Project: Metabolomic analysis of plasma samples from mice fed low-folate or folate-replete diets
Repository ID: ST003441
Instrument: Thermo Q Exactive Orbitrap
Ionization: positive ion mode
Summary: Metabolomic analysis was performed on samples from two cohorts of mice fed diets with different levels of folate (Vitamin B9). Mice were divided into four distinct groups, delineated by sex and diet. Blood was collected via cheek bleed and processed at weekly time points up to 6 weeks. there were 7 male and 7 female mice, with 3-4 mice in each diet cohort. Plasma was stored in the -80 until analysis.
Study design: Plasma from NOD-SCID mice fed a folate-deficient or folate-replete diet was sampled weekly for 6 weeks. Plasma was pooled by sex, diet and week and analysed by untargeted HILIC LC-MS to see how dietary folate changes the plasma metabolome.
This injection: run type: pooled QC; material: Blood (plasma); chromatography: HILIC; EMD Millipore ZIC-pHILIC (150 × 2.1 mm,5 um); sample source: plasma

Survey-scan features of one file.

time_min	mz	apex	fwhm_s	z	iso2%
2.87	628.537	1.4e5	15	-	-
2.87	244.227	9.9e4	8	-	-
2.87	150.121	9.8e4	7	-	-
2.88	202.188	7.0e5	19	-	-
2.88	202.105	3.9e5	18	-	-
2.88	181.097	3.6e5	25	-	-
2.88	231.143	2.6e5	49	-	-
2.88	202.196	1.9e5	13	-	-
2.88	99.055	1.6e5	49	-	-
2.88	260.149	1.5e5	47	-	-
2.88	277.199	1.3e5	31	-	-
2.88	214.107	9.5e4	11	-	-
2.88	246.134	9.1e4	9	-	-
2.90	182.118	3.2e5	38	-	-
2.90	202.254	2.5e5	15	-	-
2.90	186.076	2.4e5	28	-	-
2.90	114.055	1.0e5	21	-	-
2.92	217.107	8.5e5	40	-	-
2.92	158.081	4.9e5	58	-	-
2.92	206.175	3.5e5	18	-	-
2.92	84.508	2.6e5	25	-	-
2.92	115.075	2.1e5	41	-	-
2.92	90.066	2.0e5	8	-	-
2.92	201.087	1.7e5	17	-	-
2.92	413.213	1.5e5	39	-	-
2.92	243.134	1.1e5	25	-	-
2.92	181.086	1.1e5	24	-	-
2.92	271.166	1.0e5	7	-	-
2.92	195.102	8.1e4	9	-	-
2.94	402.112	6.1e5	30	-	-
2.94	204.187	5.0e5	7	-	-
2.94	192.069	3.7e5	26	-	-
2.94	173.081	3.2e5	31	-	-
2.94	178.107	2.5e5	19	-	-
2.94	83.049	2.0e5	27	-	-
2.94	155.082	2.0e5	17	-	-
2.94	212.014	1.7e5	101	-	-
2.94	304.165	1.6e5	28	-	-
2.94	139.087	1.6e5	23	-	-
2.94	225.069	1.4e5	14	-	-
2.96	297.154	2.0e5	19	-	-
2.96	261.121	1.3e5	8	-	-
2.96	774.597	1.1e5	26	-	-
2.96	175.090	1.0e5	33	-	-
2.96	92.045	1.0e5	15	-	-
2.96	240.122	9.3e4	18	-	-
2.96	116.115	9.1e4	14	-	-
2.98	127.050	6.0e5	15	-	-
2.98	235.119	5.6e5	20	-	-
2.98	202.107	2.1e5	19	-	-
2.98	911.477	1.9e5	23	-	-
2.98	135.106	1.3e5	17	-	-
2.98	79.021	1.1e5	9	-	-
2.98	174.058	1.0e5	15	-	-
2.98	204.069	1.0e5	8	-	-
3.00	218.139	7.6e5	31	1	-
3.00	314.181	2.2e5	46	-	-
3.00	80.049	2.2e5	20	-	-
3.00	445.165	1.1e5	59	-	-
3.02	105.033	3.1e5	15	-	-
3.02	436.160	2.2e5	31	-	-
3.02	205.086	2.1e5	176	-	-
3.02	259.165	1.6e5	25	-	-
3.02	140.071	1.6e5	59	-	-
3.02	422.097	1.2e5	14	-	-
3.02	219.174	1.2e5	6	-	-
3.02	338.341	1.0e5	11	-	-
3.02	840.734	9.0e4	21	-	-
3.04	835.743	6.1e5	38	-	-
3.04	144.066	5.9e5	25	-	-
3.04	157.170	3.6e5	39	-	-
3.04	180.066	3.5e5	18	-	-
3.04	212.128	2.9e5	38	-	-
3.04	123.092	2.4e5	7	-	-
3.04	181.061	1.9e5	19	-	-
3.04	90.066	1.7e5	14	-	-
3.04	175.048	1.7e5	10	-	-
3.04	92.008	1.6e5	20	-	-
3.04	185.117	1.6e5	30	-	-
3.04	157.097	1.6e5	23	-	-
3.04	141.010	1.5e5	27	-	-
3.04	190.098	1.5e5	165	-	-
3.04	170.081	1.3e5	23	-	-
3.04	702.561	1.2e5	5	-	-
3.04	403.116	1.2e5	20	-	-
3.04	271.319	1.1e5	47	-	-
3.04	84.620	1.0e5	23	-	-
3.04	164.082	1.0e5	7	-	-
3.04	619.163	9.9e4	25	-	-
3.04	135.117	9.8e4	11	-	-
3.04	128.082	9.5e4	11	-	-
3.04	256.263	9.0e4	14	-	-
3.06	123.059	5.3e5	14	-	-
3.06	177.066	3.2e5	15	-	-
3.06	123.060	3.2e5	5	-	-
3.06	842.736	2.6e5	5	-	-
3.06	200.084	2.1e5	14	-	-
3.06	220.108	1.9e5	20	-	-
3.06	159.113	1.8e5	20	-	-
3.06	97.040	1.4e5	26	-	-
3.06	288.192	1.3e5	36	-	-
3.06	183.102	1.2e5	88	-	-
3.06	211.169	1.1e5	114	-	-
3.06	89.618	1.1e5	8	-	-
3.06	251.000	8.9e4	8	-	-
3.08	118.065	6.9e5	29	-	-
3.08	167.093	3.6e5	15	-	-
3.08	212.106	3.1e5	14	-	-
3.08	205.097	3.0e5	18	-	-
3.08	248.149	2.5e5	26	-	-
3.08	233.113	2.1e5	24	-	-
3.08	117.070	1.6e5	30	-	-
3.08	264.123	1.2e5	24	-	-
3.08	815.695	1.2e5	79	-	-
3.08	277.118	1.1e5	15	-	-
3.10	225.110	2.9e5	24	-	-
3.10	149.096	1.9e5	38	-	-
3.10	233.186	1.5e5	24	-	-
3.10	155.070	1.3e5	58	-	-
3.10	151.112	1.2e5	37	-	-
3.10	420.332	1.0e5	123	-	-
3.10	226.107	9.6e4	8	-	-
3.10	97.065	8.9e4	8	-	-
3.12	86.060	6.3e5	20	1	-
3.12	150.058	4.6e5	15	-	-
3.12	159.092	2.9e5	18	-	-
3.12	135.107	1.4e5	47	-	-
3.12	186.113	1.4e5	60	-	-
3.12	193.159	1.3e5	20	-	-
3.12	98.060	1.1e5	23	-	-
3.12	174.055	1.0e5	14	-	-
3.12	203.110	8.7e4	8	-	-
3.14	192.087	3.6e5	14	-	-
3.14	171.102	2.3e5	25	-	-
3.14	163.075	2.1e5	43	-	-
3.14	621.062	2.0e5	19	-	-
3.14	242.223	1.6e5	60	-	-
3.14	81.070	1.3e5	46	-	-
3.14	122.060	1.2e5	12	-	-
3.14	170.125	1.2e5	19	-	-
3.14	453.238	1.2e5	25	-	-
3.16	152.107	9.9e5	27	1	-
3.16	201.102	5.8e5	17	-	-
3.16	280.154	3.1e5	25	-	-
3.16	269.090	2.0e5	13	-	-
3.16	140.034	1.5e5	23	-	-
3.16	176.118	1.5e5	15	-	-
3.16	179.104	1.4e5	8	-	-
3.16	150.121	1.1e5	178	-	-
3.16	193.095	1.1e5	42	-	-
3.16	796.583	1.0e5	20	-	-
3.16	213.160	9.5e4	11	-	-
3.16	829.751	9.5e4	13	-	-
3.16	79.054	8.6e4	12	-	-
3.18	188.071	5.2e5	19	1	-
3.18	229.097	3.2e5	18	-	-
3.18	199.108	3.0e5	24	-	-
3.18	202.050	1.9e5	14	-	-
3.18	270.155	1.5e5	25	-	-
3.18	157.052	1.1e5	8	-	-
3.20	95.060	1.0e6	96	-	-
3.20	228.232	3.2e5	35	-	-
3.20	132.102	1.2e5	10	-	-
3.20	744.553	1.0e5	11	-	-
3.20	147.984	1.0e5	102	-	-
3.20	441.224	1.0e5	23	-	-
3.20	181.134	9.0e4	17	-	-
3.22	135.081	1.1e6	26	1	-
3.22	154.086	5.9e5	18	-	-
3.22	877.802	1.9e5	102	-	-
3.22	135.096	1.7e5	53	-	-
3.22	128.954	1.5e5	23	-	-
3.22	140.107	1.4e5	37	-	-
3.22	97.101	1.4e5	30	-	-
3.22	922.783	1.2e5	12	-	-
3.22	222.113	1.0e5	6	-	-
3.22	291.191	9.5e4	21	-	-
3.22	842.401	9.1e4	6	-	-
3.24	250.093	3.0e5	17	-	-
3.24	421.199	1.3e5	33	-	-
3.24	393.289	1.0e5	12	-	-
3.24	203.139	9.6e4	23	-	-
3.24	731.605	8.7e4	14	-	-
3.26	107.086	4.0e5	26	-	-
3.26	154.094	1.8e5	29	-	-
3.26	151.075	1.0e5	31	-	-
3.26	177.055	9.5e4	13	-	-
3.28	104.071	8.2e5	130	-	-
3.28	143.126	6.3e5	24	-	-
3.28	270.315	4.9e5	70	-	-
3.28	112.076	2.2e5	23	-	-
3.28	223.118	1.8e5	30	-	-
3.28	178.053	1.4e5	23	-	-
3.28	209.129	1.2e5	29	-	-
3.28	207.134	1.0e5	18	-	-
3.28	864.576	9.0e4	11	-	-
3.28	141.066	8.9e4	7	-	-
3.30	128.071	7.1e5	39	-	-
3.30	253.128	4.0e5	32	-	-
3.30	184.170	1.6e5	26	-	-
3.30	272.185	1.5e5	38	-	-
3.30	229.118	1.5e5	63	-	-
3.30	226.084	1.1e5	11	-	-
3.30	176.092	1.1e5	38	-	-
3.30	282.191	9.8e4	18	-	-
3.30	401.247	9.4e4	7	-	-
3.30	148.043	9.3e4	10	-	-
3.30	888.571	9.0e4	10	-	-
3.34	140.082	4.2e5	17	-	-
3.34	391.157	1.3e5	30	-	-
3.34	89.618	1.1e5	31	-	-
3.34	129.066	1.0e5	24	-	-
3.34	733.556	8.9e4	8	-	-
3.36	146.081	2.3e5	31	-	-
3.36	188.092	2.1e5	32	-	-
3.36	149.071	1.5e5	18	-	-
3.36	903.818	1.1e5	76	-	-
3.36	76.039	1.1e5	21	-	-
3.36	878.809	9.3e4	19	-	-
3.36	171.109	8.4e4	8	-	-
3.38	244.154	4.9e5	33	-	-
3.38	705.581	1.1e5	94	-	-
3.38	126.055	1.1e5	67	-	-
3.38	116.115	1.1e5	36	-	-
3.38	213.160	8.2e4	23	-	-
3.40	99.044	1.1e5	14	-	-
3.40	289.249	1.0e5	18	-	-
3.40	123.080	9.8e4	38	-	-
3.40	226.107	9.5e4	12	-	-
3.40	137.071	9.4e4	25	-	-
3.40	434.039	8.0e4	5	-	-
3.42	167.082	3.4e5	28	-	-
3.42	216.134	2.3e5	20	-	-
3.42	190.071	1.3e5	24	-	-
3.42	139.087	8.8e4	33	-	-
3.42	273.144	8.3e4	38	-	-
3.44	233.150	1.1e5	11	-	-
3.46	168.102	1.5e5	39	-	-
3.46	101.071	1.0e5	8	-	-
3.46	920.768	1.0e5	45	-	-
3.46	84.620	8.8e4	29	-	-
3.48	195.077	4.1e5	19	-	-
3.48	211.144	3.4e5	24	-	-
3.48	261.121	1.5e5	56	-	-
3.48	244.210	1.3e5	26	-	-
3.48	285.084	1.2e5	25	-	-
3.48	167.034	9.9e4	10	-	-
3.48	287.160	9.6e4	31	-	-
3.48	828.551	8.9e4	7	-	-
3.50	130.065	5.7e5	62	-	-
3.50	160.133	5.3e5	23	-	-
3.50	127.039	4.6e5	17	-	-
3.50	447.347	1.5e5	107	-	-
3.50	269.150	1.1e5	42	-	-
3.50	87.175	9.9e4	19	-	-
3.50	72.044	8.8e4	19	-	-
3.52	185.092	8.9e5	29	1	-
3.52	263.102	3.1e5	26	-	-
3.52	134.087	1.4e5	10	-	-
3.52	452.737	1.4e5	54	-	-
3.52	836.544	1.3e5	44	-	-
3.52	242.284	1.3e5	57	-	-
3.52	897.772	9.8e4	80	-	-
3.52	134.040	8.8e4	11	-	-
3.52	81.045	8.7e4	18	-	-
3.52	181.086	8.1e4	52	-	-
3.54	156.063	8.3e5	16	-	-
3.54	243.207	8.3e5	30	-	-
3.54	253.118	1.5e5	39	-	-
3.54	308.085	1.5e5	17	-	-
3.54	141.004	1.2e5	12	-	-
3.56	233.092	6.7e5	20	1	-
3.56	293.171	1.1e5	18	-	-
3.56	271.166	9.2e4	85	-	-
3.56	92.045	9.0e4	14	-	-
3.56	89.079	8.3e4	11	-	-
3.58	114.128	2.5e5	24	-	-
3.58	109.032	1.5e5	17	-	-
3.60	286.103	5.6e5	22	-	-
3.60	112.051	4.3e5	23	-	-
3.60	198.113	1.9e5	93	-	-
3.60	281.149	1.1e5	26	-	-
3.60	367.159	9.8e4	12	-	-
3.60	166.123	9.6e4	13	-	-
3.60	200.165	9.0e4	29	-	-
3.62	204.123	7.8e5	30	1	-
3.62	427.116	2.5e5	32	-	-
3.62	263.139	1.8e5	36	-	-
3.62	113.035	1.4e5	24	-	-
3.62	155.064	1.2e5	17	-	-
3.62	90.066	1.2e5	8	-	-
3.64	377.145	3.7e5	23	-	-
3.64	113.071	2.5e5	24	-	-
3.64	232.142	1.6e5	20	-	-
3.64	182.085	1.3e5	35	-	-
3.64	297.159	1.3e5	96	-	-
3.64	319.165	1.1e5	25	-	-
3.64	92.008	1.1e5	18	-	-
3.64	864.576	8.7e4	8	-	-
3.66	142.086	4.2e5	30	-	-
3.66	212.177	1.6e5	28	-	-
3.66	219.134	1.4e5	23	-	-
3.66	232.145	1.1e5	10	-	-
3.66	186.076	9.8e4	12	-	-
3.66	251.000	9.6e4	92	-	-
3.68	178.107	2.0e5	16	-	-
3.68	85.028	1.9e5	23	-	-
3.68	145.097	1.3e5	16	-	-
3.68	169.086	1.1e5	13	-	-
3.70	160.097	5.1e5	20	-	-
3.70	245.149	3.4e5	44	-	-
3.70	120.044	2.4e5	19	-	-
3.70	87.511	1.3e5	20	-	-
3.70	111.044	1.2e5	18	-	-
3.70	91.971	8.4e4	10	-	-
3.72	118.123	6.2e5	20	-	-
3.72	240.102	2.5e5	19	-	-
3.72	251.160	1.9e5	19	-	-
3.72	84.508	1.7e5	17	-	-
3.72	621.313	1.4e5	19	-	-
3.72	416.110	1.2e5	31	-	-
3.72	141.091	1.2e5	51	-	-
3.72	140.054	1.1e5	17	-	-
3.72	233.151	9.6e4	23	-	-
3.72	157.084	8.6e4	25	-	-
3.72	98.984	8.5e4	8	-	-
3.74	212.106	2.6e5	17	-	-
3.74	389.083	1.4e5	23	-	-
3.74	90.066	1.2e5	10	-	-
3.74	621.564	1.1e5	8	-	-
3.74	922.783	1.0e5	68	-	-
3.74	100.112	8.1e4	25	-	-
3.76	151.062	3.9e5	23	-	-
3.76	205.118	2.2e5	56	-	-
3.76	216.123	9.5e4	44	-	-
3.78	628.537	1.1e5	34	-	-
3.78	359.131	8.8e4	13	-	-
3.80	158.118	2.9e5	34	-	-
3.80	312.130	2.0e5	12	-	-
3.80	84.508	1.6e5	5	-	-
3.80	836.411	1.6e5	36	-	-
3.80	414.141	1.5e5	38	-	-
3.80	229.199	1.0e5	17	-	-
3.80	430.380	9.5e4	54	-	-
3.82	98.071	5.9e5	8	-	-
3.82	124.039	3.3e5	23	-	-
3.82	140.082	2.6e5	5	-	-
3.82	101.071	2.4e5	5	-	-
3.82	156.077	1.2e5	13	-	-
3.82	86.096	1.1e5	55	-	-
3.82	241.093	1.1e5	20	-	-
3.82	92.008	1.1e5	15	-	-
3.82	180.088	1.1e5	18	-	-
3.82	91.971	1.0e5	5	-	-
3.82	141.066	9.5e4	20	-	-
3.82	232.118	9.2e4	32	-	-
3.82	828.549	8.2e4	11	-	-
3.84	158.027	2.1e5	24	-	-
3.84	163.097	1.0e5	21	-	-
3.86	229.155	4.5e5	36	-	-
3.86	212.107	3.3e5	4	-	-
3.86	271.074	3.1e5	23	-	-
3.86	182.085	9.1e4	7	-	-
3.86	311.160	8.8e4	27	-	-
3.86	122.060	8.6e4	14	-	-
3.88	413.137	7.3e5	38	-	-
3.88	209.102	4.5e5	30	-	-
3.88	405.199	2.0e5	85	-	-
3.88	848.767	1.5e5	132	-	-
3.88	132.102	1.3e5	26	-	-
3.88	126.091	1.2e5	108	-	-
3.88	843.070	8.9e4	8	-	-
3.90	231.134	4.4e5	34	-	-
3.90	234.133	2.1e5	31	-	-
3.90	240.142	1.7e5	125	-	-
3.90	282.010	1.4e5	15	-	-
3.90	152.071	9.0e4	30	-	-
3.92	212.014	1.7e5	45	-	-
3.92	157.086	1.3e5	12	-	-
3.92	90.066	1.2e5	18	-	-
3.92	202.017	1.1e5	14	-	-
3.92	146.060	1.0e5	33	-	-
3.94	85.076	6.9e5	7	-	-
3.94	103.087	1.9e5	12	-	-
3.96	120.066	3.4e5	19	-	-
3.96	164.092	1.4e5	21	-	-
3.96	91.054	9.6e4	19	-	-
3.96	89.618	8.7e4	19	-	-
3.98	137.046	9.2e5	19	1	-
3.98	400.244	3.7e5	198	-	-
3.98	276.180	1.4e5	37	-	-
3.98	227.103	1.3e5	49	-	-
3.98	93.070	8.8e4	24	-	-
4.00	169.061	5.2e5	28	-	-
4.00	872.768	2.3e5	99	-	-
4.00	186.113	8.4e4	7	-	-
4.02	206.081	1.2e6	15	1	-
4.02	253.093	3.7e5	17	-	-
4.02	157.086	1.7e5	6	-	-
4.02	255.134	1.6e5	33	-	-
